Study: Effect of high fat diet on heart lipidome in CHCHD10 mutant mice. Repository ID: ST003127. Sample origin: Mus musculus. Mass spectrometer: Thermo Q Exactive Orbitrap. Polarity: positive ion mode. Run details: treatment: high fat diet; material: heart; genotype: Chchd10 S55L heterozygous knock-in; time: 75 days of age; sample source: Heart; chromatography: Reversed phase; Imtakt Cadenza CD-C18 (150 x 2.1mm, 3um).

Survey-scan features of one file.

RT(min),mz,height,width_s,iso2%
21.00,675.5326,1.3e6,10,-
21.00,670.5772,1.3e6,11,-
21.00,717.5416,9.8e5,10,28
21.00,669.5433,9.7e5,11,-
21.00,742.6177,4.1e5,13,-
21.00,771.6369,3.8e5,10,-
21.00,311.2367,2.6e5,7,-
21.02,627.5356,4.2e6,10,11
21.02,707.5007,3.6e6,8,-
21.02,649.5165,2.9e6,12,-
21.02,644.5611,2.8e6,13,10
21.02,822.6426,1.0e6,7,-
21.02,341.3049,1.0e6,11,-
21.02,665.4905,7.2e5,14,17
21.02,635.5421,2.5e5,11,-
21.04,667.5269,5.8e6,9,-
21.04,683.5008,1.9e6,9,17
21.04,800.6161,1.0e6,11,-
21.04,878.6993,5.5e5,11,-
21.04,931.6893,2.5e5,11,-
21.06,562.5560,4.6e6,9,10
21.06,580.5661,4.2e6,9,9
21.06,602.5479,2.7e6,9,7
21.06,806.6048,2.4e6,11,-
21.06,709.5168,2.3e6,9,14
21.06,796.5828,2.2e6,12,-
21.06,624.5559,1.5e6,19,-
21.06,756.6344,1.1e6,15,35
21.06,828.6490,1.1e6,13,-
21.06,629.5118,9.2e5,14,-
21.06,645.5439,9.1e5,11,-
21.06,650.5717,7.4e5,11,-
21.06,828.5885,6.8e5,12,-
21.06,818.5645,5.7e5,11,-
21.06,850.6312,5.2e5,11,-
21.06,902.7000,4.8e5,10,-
21.06,655.5272,4.0e5,13,-
21.06,389.3048,3.9e5,7,-
21.06,909.7094,3.8e5,15,-
21.06,785.2326,3.4e5,8,-
21.06,786.2319,3.0e5,7,-
21.06,822.5975,2.6e5,12,-
21.06,393.2976,2.5e5,24,-
21.06,793.6122,2.4e5,7,-
21.06,702.5678,2.2e5,8,-
21.08,748.5848,5.6e6,9,11
21.08,758.6048,2.0e6,12,-
21.08,782.6499,1.5e6,17,-
21.08,671.5572,1.1e6,8,-
21.08,634.5743,9.8e5,11,-
21.08,600.5208,5.5e5,12,-
21.08,803.5768,4.8e5,18,-
21.08,632.5981,3.7e5,19,-
21.08,645.4861,3.3e5,13,-
21.08,894.6934,2.6e5,9,-
21.08,589.5182,2.5e5,13,-
21.08,664.6232,2.4e5,9,-
21.08,654.5800,2.4e5,15,-
21.10,770.5663,1.7e6,9,-
21.10,612.5921,1.6e6,12,15
21.10,696.5775,2.5e5,19,-
21.12,638.6556,3.7e6,11,11
21.12,624.6419,2.2e6,9,12
21.12,609.6041,1.9e6,9,-
21.12,1130.1260,1.9e6,8,34
21.12,626.5355,1.8e6,12,-
21.12,603.5225,1.7e6,9,-
21.12,623.6196,1.6e6,12,-
21.12,610.6266,1.3e6,11,-
21.12,1152.1074,1.2e6,8,38
21.12,824.6159,1.1e6,9,-
21.12,852.6839,7.2e5,21,-
21.12,282.2791,5.5e5,12,-
21.12,310.3102,5.2e5,11,-
21.12,631.4917,3.7e5,9,-
21.12,982.7161,3.3e5,11,-
21.12,745.6226,3.2e5,9,-
21.12,720.6716,2.9e5,9,-
21.12,960.7335,2.5e5,9,-
21.14,764.6394,2.5e6,15,-
21.14,838.6813,1.2e6,14,-
21.14,769.5949,7.1e5,17,-
21.14,876.6836,4.8e5,9,-
21.14,369.3515,3.9e5,13,-
21.14,769.4226,3.9e5,8,-
21.14,856.6758,3.9e5,7,-
21.14,1158.7849,3.8e5,9,-
21.14,710.5926,3.6e5,12,-
21.14,685.4356,3.3e5,25,-
21.14,491.3729,2.2e5,11,-
21.16,588.5717,2.5e6,11,13
21.16,810.6817,2.4e6,9,-
21.16,628.5636,2.2e6,11,10
21.16,607.5857,1.6e6,9,-
21.16,728.6393,5.2e5,8,-
21.16,1136.8032,4.2e5,9,-
21.16,874.7364,3.4e5,6,-
21.16,623.5009,2.9e5,8,-
21.16,760.6141,2.8e5,17,-
21.16,785.5664,2.4e5,6,-
21.16,922.6581,2.3e5,9,-
21.18,832.6630,4.8e6,9,14
21.18,830.6619,1.6e6,17,-
21.18,795.6087,7.7e5,11,29
21.18,849.6818,6.9e5,11,-
21.18,848.6372,5.3e5,9,-
21.18,744.5890,3.0e5,17,-
21.18,618.5450,2.5e5,11,-
21.20,827.6996,3.7e6,17,17
21.20,790.6554,1.8e6,9,-
21.20,804.6469,1.1e6,9,-
21.20,522.5246,2.8e5,8,-
21.20,703.5468,2.7e5,15,-
21.22,698.5926,9.0e5,20,-
21.22,880.6759,3.7e5,10,-
21.22,929.7372,2.4e5,15,-
21.22,590.5482,2.3e5,7,-
21.24,811.6644,1.6e6,8,-
21.24,822.6224,1.4e6,7,-
21.24,569.5695,4.2e5,11,-
21.24,800.6531,4.1e5,14,-
21.24,924.7844,2.4e5,15,-
21.26,833.7097,2.8e6,11,20
21.26,766.6549,2.0e6,10,16
21.26,855.6942,5.0e5,10,-
21.26,728.5976,4.9e5,12,-
21.26,604.6025,3.9e5,10,-
21.26,724.6087,3.9e5,20,-
21.26,858.6363,3.1e5,8,63
21.28,908.6433,1.6e6,10,17
21.28,839.6391,1.5e6,8,21
21.28,657.5068,1.3e6,12,-
21.28,774.6371,1.0e6,10,-
21.28,891.6553,5.4e5,10,-
21.28,824.1674,4.5e5,5,-
21.28,822.6726,3.5e5,11,-
21.28,900.6010,2.4e5,7,-
21.30,780.6699,8.9e5,16,14
21.30,719.5585,8.4e5,17,-
21.30,704.6174,7.4e5,8,-
21.30,673.4798,5.5e5,13,-
21.30,699.4957,5.3e5,8,-
21.30,950.8001,3.3e5,14,-
21.30,922.7695,3.2e5,17,-
21.30,881.6246,3.2e5,11,-
21.30,622.6136,3.0e5,7,-
21.32,627.5348,2.7e6,10,-
21.32,714.6031,2.3e6,10,21
21.32,607.4700,2.0e6,10,-
21.32,754.6548,1.2e6,15,-
21.32,878.6995,9.3e5,11,-
21.32,1160.0027,6.0e5,8,-
21.32,752.5055,5.3e5,11,-
21.32,718.6353,3.3e5,5,-
21.32,927.7242,3.0e5,11,-
21.32,697.5785,2.8e5,21,-
21.32,392.2874,2.4e5,31,-
21.32,656.6166,2.4e5,6,-
21.34,665.5811,2.6e6,8,-
21.34,1186.0176,2.5e6,8,33
21.34,361.2734,1.4e6,8,-
21.34,832.6196,8.3e5,10,-
21.34,569.5138,6.4e5,8,-
21.34,831.6955,6.1e5,10,-
21.34,287.2367,5.2e5,8,-
21.34,785.6244,4.7e5,11,-
21.34,708.4984,2.9e5,5,-
21.34,269.2260,2.8e5,6,-
21.36,808.6203,3.8e6,10,-
21.36,693.5423,3.1e6,12,-
21.36,671.5600,1.0e6,10,-
21.36,830.6029,8.7e5,13,-
21.36,387.2889,7.8e5,10,-
21.36,654.6026,5.2e5,12,-
21.36,677.5477,5.1e5,11,-
21.36,895.6802,4.6e5,7,-
21.36,746.3255,3.6e5,8,-
21.36,679.4809,3.5e5,11,-
21.36,854.6020,3.0e5,8,-
21.36,798.6340,3.0e5,10,-
21.36,735.5147,2.5e5,7,-
21.38,629.5501,5.6e6,12,12
21.38,595.5295,5.4e6,10,13
21.38,776.6521,5.0e6,11,-
21.38,646.5763,2.8e6,10,14
21.38,725.3962,1.7e6,10,6
21.38,651.5318,1.7e6,11,-
21.38,912.7060,1.5e6,11,32
21.38,655.5653,1.4e6,10,-
21.38,702.4886,1.0e6,12,-
21.38,672.5917,9.4e5,8,-
21.38,917.6628,3.7e5,8,-
21.38,566.5512,2.9e5,8,-
21.38,620.5603,2.7e5,6,-
21.38,668.6175,2.5e5,8,-
21.40,621.5449,5.7e6,10,10
21.40,712.6093,5.5e5,21,-
21.40,918.6976,5.3e5,8,-
21.40,311.2577,2.8e5,6,-
21.40,900.7285,2.3e5,12,-
21.42,852.6838,9.0e5,12,-
21.42,856.6773,6.9e5,10,-
21.42,738.6238,6.6e5,14,-
21.42,610.5767,2.9e5,8,-
21.42,948.7844,2.5e5,38,-
21.42,705.4976,2.4e5,14,-
21.42,743.5787,2.4e5,7,-
21.42,474.4023,2.4e5,55,-
21.42,920.7546,2.4e5,30,-
21.44,861.6760,3.0e5,17,-
21.44,675.4694,2.8e5,12,-
21.44,953.7398,2.2e5,31,-
21.44,383.3304,2.2e5,8,-
21.44,790.5343,2.2e5,17,-
21.46,728.5046,1.2e6,15,-
21.46,709.5390,1.1e6,10,-
21.46,365.3049,9.7e5,10,-
21.46,711.5145,5.6e5,12,-
21.46,854.6984,4.0e5,10,-
21.46,725.5117,3.9e5,8,-
21.46,897.7147,3.8e5,19,-
21.46,701.4853,3.2e5,12,-
21.48,680.6184,7.9e5,17,-
21.48,1070.3286,3.6e5,7,-
21.48,1072.3284,2.7e5,8,-
21.50,746.6079,3.7e6,9,17
21.50,685.5178,1.3e6,8,18
21.50,367.3205,4.5e5,7,-
21.50,683.5246,3.7e5,9,-
21.50,804.6694,3.6e5,9,-
21.50,662.5055,2.9e5,8,-
21.50,767.5382,2.5e5,9,-
21.52,810.6372,1.5e6,9,-
21.52,558.5609,8.5e5,9,-
21.52,974.7505,6.3e5,9,22
21.52,834.6371,5.4e5,11,-
21.52,996.7310,4.8e5,8,-
21.54,632.5380,1.9e6,11,18
21.54,695.7020,1.9e6,8,12
21.54,681.6862,1.4e6,9,-
21.54,638.6165,1.1e6,11,20
21.54,704.6653,3.1e5,11,-
21.54,264.2683,2.4e5,7,-
21.56,337.2734,3.3e6,9,-
21.56,747.7333,9.7e5,11,-
21.56,684.5702,9.6e5,13,-
21.56,652.6352,7.9e5,9,-
21.56,746.6407,6.9e5,23,-
21.56,733.7174,6.9e5,9,-
21.56,578.6594,6.0e5,11,-
21.56,1188.1555,5.4e5,7,-
21.56,552.5716,5.0e5,11,-
21.56,667.6671,4.4e5,7,-
21.56,681.6231,3.7e5,12,-
21.56,701.5417,3.7e5,9,-
21.56,626.6075,2.6e5,15,-
21.56,772.6571,2.2e5,18,-
21.56,719.7026,2.2e5,7,-
21.58,726.6243,1.4e6,14,14
21.58,690.6493,4.9e5,12,-
21.58,561.5249,3.6e5,9,-
21.58,622.5774,2.9e5,8,-
21.58,602.5216,2.4e5,15,-
21.58,453.3573,2.3e5,12,-
21.60,758.6049,3.5e6,11,-
21.60,728.5817,1.2e6,9,-
21.60,579.5352,4.9e5,8,-
21.60,727.5573,3.1e5,6,-
21.60,606.5538,3.0e5,7,-
21.60,920.7090,2.9e5,21,-
21.62,844.6782,5.1e6,14,18
21.62,818.6628,4.9e6,11,47
21.62,841.7157,2.7e6,12,17
21.62,732.5895,2.7e6,8,-
21.62,752.6396,2.3e6,12,-
21.62,721.7177,1.4e6,9,-
21.62,714.6039,8.4e5,9,-
21.62,754.5712,7.0e5,9,-
21.62,757.5943,5.7e5,12,-
21.62,1052.7887,3.8e5,15,-
21.62,693.6861,3.4e5,12,-
21.62,731.5770,2.9e5,14,-
21.62,848.6952,2.6e5,8,-
21.62,883.7005,2.5e5,33,-
21.64,894.6940,2.2e6,9,-
21.64,658.5535,2.0e6,9,16
21.64,778.6555,1.9e6,12,-
21.64,693.5429,1.6e6,8,-
21.64,707.7023,1.1e6,9,-
21.64,664.6328,8.8e5,12,-
21.64,678.6504,5.8e5,11,-
21.64,909.7144,5.2e5,32,-
21.64,840.6441,5.1e5,11,-
21.64,783.6096,5.0e5,17,-
21.64,863.6980,4.6e5,11,-
21.64,719.5600,4.0e5,7,-
21.66,688.5874,3.5e6,9,-
21.66,803.6998,2.1e6,11,13
21.66,830.7087,9.6e5,9,18
21.66,852.6882,7.7e5,9,-
21.66,866.6606,4.4e5,17,-
21.66,584.5769,4.2e5,9,-
21.66,438.3788,2.5e5,64,-
21.66,479.3729,2.3e5,13,-
21.66,936.7336,2.3e5,26,-
21.67,798.6819,1.8e6,9,19
21.67,874.6536,9.2e5,13,29
21.67,1026.7736,8.9e5,9,23
21.67,905.6698,7.7e5,12,-
21.67,930.7763,7.3e5,30,-
21.67,768.6281,5.1e5,9,-
21.67,774.6347,4.5e5,12,-
21.67,825.6813,4.1e5,9,-
21.67,1031.7277,3.7e5,9,-
21.67,734.6001,3.2e5,14,-
21.67,1007.6387,3.1e5,15,-
21.67,938.6340,2.9e5,8,-
21.69,371.3154,3.7e6,311,-
21.69,853.6548,3.7e6,8,22
21.69,905.7631,6.7e5,27,-
21.69,1024.7645,4.9e5,8,-
21.69,709.5146,4.3e5,9,-
21.71,838.1831,1.4e6,7,-
21.71,784.6199,6.7e5,19,-
21.71,896.6407,4.7e5,12,-
21.71,895.6396,4.0e5,11,-
21.71,1024.6176,2.8e5,8,-
21.71,868.6666,2.2e5,11,-
21.73,922.6594,2.5e6,13,18
21.73,760.6204,1.6e6,11,12
21.73,931.7792,4.8e5,26,-
21.73,880.1716,4.0e5,7,-
21.73,914.6174,2.7e5,12,-
21.75,870.6942,3.2e6,10,18
21.75,670.5461,2.1e6,10,-
21.75,647.5596,1.2e6,8,-
21.75,467.3732,8.8e5,11,-
21.75,666.5663,7.9e5,18,-
21.75,363.2891,2.8e5,8,-
21.75,892.6751,2.5e5,12,-
21.77,740.6404,4.7e6,10,13
21.77,670.5769,2.2e6,10,-
21.77,745.5955,1.2e6,10,-
21.77,385.2736,1.1e6,8,-
21.77,692.5822,9.8e5,17,-
21.77,675.5324,8.7e5,10,-
21.77,691.5059,3.7e5,7,-
21.77,676.5864,3.5e5,8,-
21.77,807.6849,3.1e5,12,-
21.77,760.6569,3.0e5,10,-
21.77,761.5640,2.8e5,7,-
21.77,805.6487,2.5e5,11,-
21.79,626.5720,1.7e6,8,9
21.79,652.5877,1.1e6,16,11
21.79,718.5980,8.7e5,11,-
21.79,646.5769,6.0e5,11,-
21.79,657.5432,5.8e5,13,-
21.79,831.6670,5.2e5,11,-
21.79,832.6731,4.8e5,17,-
21.79,787.5831,4.4e5,7,-
21.79,605.5131,3.4e5,11,-
21.79,826.7128,3.0e5,10,-
21.79,600.5561,2.5e5,10,-
21.79,327.2893,2.3e5,10,-
21.81,771.6111,2.7e6,10,14
21.81,666.6396,1.9e6,10,12
21.81,631.5276,1.3e6,8,-
21.81,850.6740,1.1e6,8,-
21.81,493.3890,1.0e6,11,-
21.81,828.6919,7.6e5,8,-
21.81,591.5342,4.7e5,8,-
21.81,813.5992,4.4e5,10,-
21.81,850.7470,3.3e5,11,-
21.81,647.5022,3.2e5,7,-
21.81,1076.7917,2.4e5,10,-
21.81,810.7168,2.2e5,13,-
21.83,797.6268,1.7e6,11,19
21.83,688.6216,7.4e5,11,-
21.83,857.6840,4.2e5,12,-
21.85,580.6395,1.9e6,11,11
21.85,597.6014,5.5e5,10,-
21.85,819.6870,2.8e5,10,-
21.87,810.6821,1.0e6,13,-
21.87,784.6659,9.2e5,12,21
21.87,802.6328,7.2e5,11,-
21.87,876.7280,3.6e5,18,-
21.87,618.5800,3.4e5,7,-
21.87,786.6358,2.7e5,12,-
21.87,699.5935,2.3e5,23,-
21.89,716.6191,1.6e6,11,14
21.89,730.5984,8.8e5,8,-
21.89,721.5743,8.4e5,10,-
21.89,852.6476,5.3e5,10,-
21.89,714.6050,5.2e5,8,-
21.89,719.5596,2.4e5,7,-
21.89,737.5480,2.3e5,13,-
21.89,881.6831,2.2e5,14,-
21.91,695.5586,4.2e6,8,14
21.91,640.6240,1.9e6,12,13
21.91,711.5307,8.3e5,8,-
